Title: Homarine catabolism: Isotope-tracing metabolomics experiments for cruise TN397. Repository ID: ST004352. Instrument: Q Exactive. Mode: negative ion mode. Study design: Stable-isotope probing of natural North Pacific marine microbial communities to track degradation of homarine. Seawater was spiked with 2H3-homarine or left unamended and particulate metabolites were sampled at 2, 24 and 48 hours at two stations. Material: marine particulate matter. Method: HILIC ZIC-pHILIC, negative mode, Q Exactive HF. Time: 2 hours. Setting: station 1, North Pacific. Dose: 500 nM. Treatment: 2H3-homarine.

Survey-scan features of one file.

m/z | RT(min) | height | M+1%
169.0249 | 24.35 | 5.0e4 | -
152.9827 | 24.35 | 3.9e4 | -
147.0556 | 24.37 | 5.7e4 | -
159.0404 | 24.37 | 4.7e4 | -
120.0274 | 24.37 | 4.6e4 | -
179.0457 | 24.37 | 4.5e4 | -
97.0114 | 24.37 | 4.5e4 | -
142.0501 | 24.37 | 4.4e4 | -
132.0294 | 24.37 | 4.3e4 | -
165.0663 | 24.37 | 4.1e4 | -
101.0346 | 24.38 | 2.8e5 | -
128.0092 | 24.38 | 7.3e4 | -
94.0068 | 24.38 | 6.7e4 | -
184.0722 | 24.38 | 6.4e4 | -
119.0605 | 24.38 | 5.9e4 | -
174.0303 | 24.38 | 5.3e4 | -
152.0345 | 24.38 | 4.9e4 | -
164.9389 | 24.38 | 3.8e4 | -
84.0192 | 24.40 | 3.7e5 | -
150.0301 | 24.40 | 3.6e5 | -
94.0036 | 24.40 | 3.3e5 | -
126.0299 | 24.40 | 3.2e5 | -
89.0134 | 24.40 | 2.3e5 | -
135.0191 | 24.40 | 2.3e5 | -
112.0030 | 24.40 | 2.1e5 | -
127.0140 | 24.40 | 1.6e5 | -
143.0453 | 24.40 | 1.6e5 | -
124.0143 | 24.40 | 1.3e5 | -
106.0162 | 24.40 | 7.9e4 | -
207.0521 | 24.40 | 7.2e4 | -
206.0681 | 24.40 | 6.7e4 | -
220.0838 | 24.40 | 6.7e4 | -
101.9822 | 24.40 | 5.3e4 | -
148.0145 | 24.40 | 5.1e4 | -
223.0835 | 24.40 | 5.0e4 | -
208.0727 | 24.40 | 4.9e4 | -
197.0678 | 24.40 | 4.6e4 | -
84.0080 | 24.41 | 4.1e5 | -
129.0296 | 24.41 | 2.6e5 | -
88.0029 | 24.41 | 2.6e5 | -
97.0033 | 24.41 | 2.5e5 | -
181.0726 | 24.41 | 8.0e4 | -
80.0004 | 24.41 | 6.5e4 | -
164.0822 | 24.41 | 6.0e4 | -
157.0247 | 24.41 | 5.2e4 | -
120.0193 | 24.43 | 3.4e5 | -
67.0289 | 24.43 | 3.3e5 | -
115.0139 | 24.43 | 2.0e5 | -
172.0510 | 24.43 | 7.3e4 | -
158.0464 | 24.43 | 6.2e4 | -
117.0296 | 24.43 | 6.1e4 | -
195.0520 | 24.43 | 5.8e4 | -
116.0788 | 24.43 | 4.4e4 | -
188.0462 | 24.43 | 4.1e4 | -
94.0287 | 24.44 | 4.0e5 | -
110.0237 | 24.44 | 3.3e5 | -
126.0187 | 24.44 | 1.7e5 | -
79.0290 | 24.44 | 1.3e5 | -
78.9911 | 24.44 | 1.0e5 | -
80.0242 | 24.44 | 7.7e4 | -
80.0130 | 24.44 | 7.0e4 | -
87.0270 | 24.44 | 6.9e4 | -
157.0611 | 24.44 | 6.3e4 | -
144.0195 | 24.44 | 5.7e4 | -
117.0448 | 24.44 | 5.3e4 | -
164.0652 | 24.44 | 5.1e4 | -
87.0076 | 24.46 | 4.3e5 | -
139.0504 | 24.46 | 3.8e5 | -
121.0286 | 24.46 | 3.4e5 | -
128.0344 | 24.46 | 1.9e5 | -
227.0578 | 24.46 | 5.2e4 | -
124.0537 | 24.46 | 4.8e4 | -
191.0933 | 24.46 | 4.6e4 | -
195.0883 | 24.46 | 4.5e4 | -
115.0057 | 24.46 | 4.5e4 | -
122.0713 | 24.46 | 4.1e4 | -
107.0114 | 24.48 | 4.4e4 | -
117.0182 | 24.49 | 1.9e5 | -
61.0023 | 24.49 | 1.2e5 | -
208.9497 | 24.49 | 4.9e4 | -
165.0493 | 24.49 | 3.8e4 | -
203.0935 | 24.51 | 4.2e4 | -
126.0663 | 24.51 | 3.7e4 | -
82.0161 | 24.52 | 5.3e4 | -
214.0817 | 24.52 | 5.3e4 | -
185.0462 | 24.52 | 5.1e4 | -
129.0548 | 24.54 | 1.0e5 | -
112.0223 | 24.54 | 5.5e4 | -
129.0296 | 24.55 | 2.6e5 | -
142.0613 | 24.55 | 7.4e4 | -
248.0790 | 24.55 | 3.8e4 | -
88.0393 | 24.57 | 8.5e4 | -
61.0175 | 24.58 | 2.3e5 | -
84.0198 | 24.60 | 2.6e5 | -
114.0551 | 24.60 | 4.8e4 | -
219.0524 | 24.60 | 3.9e4 | -
75.0188 | 24.61 | 5.1e4 | -
263.9121 | 24.61 | 3.8e4 | -
164.0571 | 24.63 | 5.2e4 | -
61.0368 | 24.64 | 5.5e4 | -
135.9442 | 24.69 | 6.3e4 | -
111.0078 | 24.71 | 4.2e4 | -
94.0369 | 24.71 | 3.7e4 | -
138.9135 | 24.72 | 5.4e4 | -
120.9714 | 24.72 | 4.6e4 | -
116.0788 | 24.72 | 4.3e4 | -
157.0247 | 24.72 | 3.8e4 | -
85.0396 | 24.74 | 1.8e5 | -
164.0823 | 24.74 | 4.8e4 | -
84.0443 | 24.75 | 5.3e4 | -
220.0839 | 24.77 | 3.8e4 | -
119.0604 | 24.78 | 3.9e4 | -
61.0165 | 24.80 | 4.3e5 | -
120.0557 | 24.80 | 3.2e5 | 10
132.0294 | 24.80 | 4.8e4 | -
197.0678 | 24.80 | 4.8e4 | -
139.0616 | 24.80 | 4.7e4 | -
146.0544 | 24.80 | 4.4e4 | -
112.0267 | 24.80 | 4.2e4 | -
82.0161 | 24.81 | 4.5e4 | -
174.0303 | 24.81 | 4.4e4 | -
200.0575 | 24.83 | 4.2e4 | -
112.0223 | 24.83 | 4.0e4 | -
198.0782 | 24.83 | 3.8e4 | -
131.0454 | 24.84 | 4.6e4 | -
230.0682 | 24.84 | 4.0e4 | -
198.0519 | 24.86 | 4.9e4 | -
161.0348 | 24.86 | 4.3e4 | -
203.0933 | 24.86 | 3.9e4 | -
105.0448 | 24.88 | 4.1e5 | -
100.0029 | 24.88 | 3.8e5 | -
102.0186 | 24.88 | 2.4e5 | -
78.9911 | 24.88 | 6.5e4 | -
80.0004 | 24.88 | 6.4e4 | -
159.0404 | 24.88 | 5.6e4 | -
219.0885 | 24.88 | 4.9e4 | -
207.0884 | 24.89 | 5.3e4 | -
84.0080 | 24.91 | 3.9e5 | -
184.0722 | 24.91 | 5.0e4 | -
172.0621 | 24.91 | 4.3e4 | -
131.9906 | 24.92 | 8.8e4 | -
85.0032 | 24.95 | 4.4e5 | -
